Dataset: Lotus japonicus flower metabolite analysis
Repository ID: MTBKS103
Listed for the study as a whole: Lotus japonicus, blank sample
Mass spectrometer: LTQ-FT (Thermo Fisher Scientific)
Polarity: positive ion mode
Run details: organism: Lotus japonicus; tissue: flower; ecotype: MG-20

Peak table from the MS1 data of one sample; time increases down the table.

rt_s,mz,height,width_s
305,280.993,4.0e4,8
330,287.161,4.9e4,23
331,716.610,2.1e4,6
335,962.537,2.2e4,8
336,544.729,3.6e4,8
336,880.574,2.1e4,9
337,458.770,5.2e4,9
337,290.847,4.9e4,15
337,626.693,4.1e4,10
337,794.615,3.8e4,8
337,878.575,3.0e4,8
337,628.690,2.6e4,10
338,542.731,7.5e4,8
338,374.808,5.1e4,15
338,710.654,4.8e4,8
338,460.768,2.5e4,8
341,380.774,2.8e4,6
341,800.581,2.6e4,5
342,684.630,2.7e4,5
342,464.736,2.7e4,7
342,718.618,2.6e4,7
342,884.542,2.6e4,7
342,678.664,2.4e4,5
342,594.703,2.3e4,6
343,716.620,3.9e4,7
343,632.659,2.2e4,7
344,292.845,2.1e4,4
349,341.026,2.7e4,4
351,265.111,2.2e4,7
352,265.114,9.6e4,6
355,399.144,5.6e4,6
360,293.145,2.4e4,5
370,490.177,4.3e4,14
370,504.192,3.7e4,9
372,564.213,8.3e4,6
372,258.110,7.3e4,8
373,455.116,5.4e4,8
374,434.187,9.4e4,8
377,325.113,1.4e5,9
377,522.203,2.5e4,8
377,325.109,2.5e4,8
380,702.266,1.7e5,8
380,360.150,1.5e5,9
380,262.128,2.3e4,5
381,1044.381,2.1e4,7
382,723.195,4.1e4,8
382,360.145,2.5e4,9
382,262.127,2.1e4,4
383,519.178,5.1e4,8
386,608.203,3.4e4,10
392,381.079,5.5e4,24
393,723.195,5.1e4,8
394,702.266,3.8e5,8
394,1044.381,2.8e5,7
394,1387.002,3.5e4,4
395,360.150,3.7e5,8
395,1386.501,1.7e5,7
395,360.145,6.1e4,16
395,685.239,3.0e4,18
397,325.113,3.0e4,8
399,458.178,7.1e4,5
401,458.187,6.7e5,8
401,800.303,1.5e5,9
401,459.190,1.1e5,8
401,1142.419,1.0e5,8
401,231.133,5.7e4,7
401,1484.539,2.9e4,8
402,364.269,2.7e4,9
403,915.365,4.6e4,7
405,1065.311,2.3e4,14
406,504.192,9.4e4,8
406,1188.425,2.5e4,7
407,846.308,3.5e4,7
408,707.222,5.8e4,11
409,365.105,2.5e4,14
412,952.334,2.8e4,8
414,610.219,9.4e4,8
414,522.203,3.2e4,7
425,490.176,2.2e4,11
426,228.107,2.1e4,7
428,608.203,5.3e4,8
436,800.266,2.1e4,10
438,744.082,3.9e4,6
438,624.234,1.1e5,6
438,330.139,2.9e4,7
439,664.116,1.8e5,4
439,662.214,8.4e4,7
439,622.219,6.6e4,7
441,340.124,7.3e4,6
543,308.091,5.0e4,21
557,308.091,3.2e4,12
584,201.123,2.9e4,5
585,401.239,3.8e4,5
588,308.091,1.3e5,6
588,615.175,1.2e5,6
588,922.257,2.5e4,4
588,308.087,2.4e4,6
598,482.107,2.3e4,11
605,664.116,6.0e4,12
623,210.060,2.7e4,6
627,402.088,4.0e4,12
628,210.060,4.3e4,7
644,807.062,5.2e4,14
644,210.060,4.2e4,11
644,407.043,3.0e4,31
645,615.035,5.4e4,31
685,428.176,2.2e4,11
715,322.106,5.3e4,8
724,613.159,6.8e4,8
730,322.106,1.2e5,11
730,643.206,9.3e4,7
730,469.160,5.2e4,11
730,322.103,2.1e4,11
735,317.095,6.0e4,15
735,480.114,7.4e4,11
736,279.154,1.5e5,6
736,279.152,2.6e4,7
738,295.113,7.7e4,11
738,279.155,1.6e5,8
753,496.123,3.6e4,12
764,483.066,5.7e4,26
769,414.234,2.2e4,11
779,387.224,2.2e4,12
809,627.175,7.1e4,10
809,434.202,5.2e4,7
809,828.276,2.9e4,8
809,270.154,2.6e4,6
821,664.229,1.0e5,18
839,666.245,1.9e5,14
839,671.200,3.4e4,16
846,268.103,1.2e5,9
846,916.314,8.6e4,7
846,268.101,2.3e4,9
869,270.154,4.2e4,8
870,527.231,2.4e4,6
887,641.190,2.4e5,11
887,321.099,4.5e4,11
887,663.172,2.5e4,11
890,459.657,2.4e4,7
892,664.229,7.4e4,11
892,295.150,3.7e4,10
911,295.149,4.7e4,10
938,265.139,1.2e5,4
941,270.094,4.5e4,14
941,884.849,2.6e4,8
942,514.192,5.3e4,11
943,265.139,2.2e5,6
943,265.137,4.5e4,7
945,512.245,2.0e5,10
945,517.200,1.1e5,12
945,637.744,1.0e5,10
945,495.218,8.4e4,8
945,761.297,8.1e4,10
945,514.693,2.4e4,11
948,579.171,2.4e4,9
1033,279.154,3.1e4,4
1037,279.154,7.2e4,5
1038,540.276,5.7e4,8
1038,545.231,5.2e4,10
1047,277.139,7.8e4,7
1051,277.139,9.0e4,6
1051,536.245,5.6e4,8
1051,538.192,3.1e4,8
1051,603.171,2.1e4,9
1052,541.200,7.5e4,11
1054,282.094,2.6e4,15
1056,425.192,2.2e5,9
1056,425.185,3.1e4,8
1070,599.158,2.7e4,7
1091,439.192,8.6e4,8
1091,279.155,5.4e4,11
1092,540.276,2.0e4,6
1096,543.216,3.0e4,7
1097,538.261,4.2e4,9
1099,277.136,6.8e4,4
1100,277.139,3.6e5,5
1101,282.094,4.5e4,8
1102,408.639,3.3e4,7
1102,675.731,2.3e4,6
1103,277.139,5.7e5,9
1103,541.200,2.0e5,16
1103,538.192,8.6e4,13
1103,797.297,6.9e4,13
1103,924.903,4.5e4,6
1103,305.170,3.5e4,10
1103,926.849,3.2e4,12
1104,536.245,1.1e6,12
1104,519.218,1.9e5,10
1104,1184.010,4.8e4,10
1104,1055.458,4.0e4,10
1104,1056.404,3.1e4,8
1104,519.208,2.5e4,11
1105,1314.066,2.8e4,8
1105,667.744,1.4e5,13
1106,1054.454,8.0e4,10
1106,797.799,6.8e4,11
1106,1055.960,2.4e4,7
1106,260.112,2.3e4,11
1107,1313.563,3.0e4,8
1107,538.250,2.9e4,12
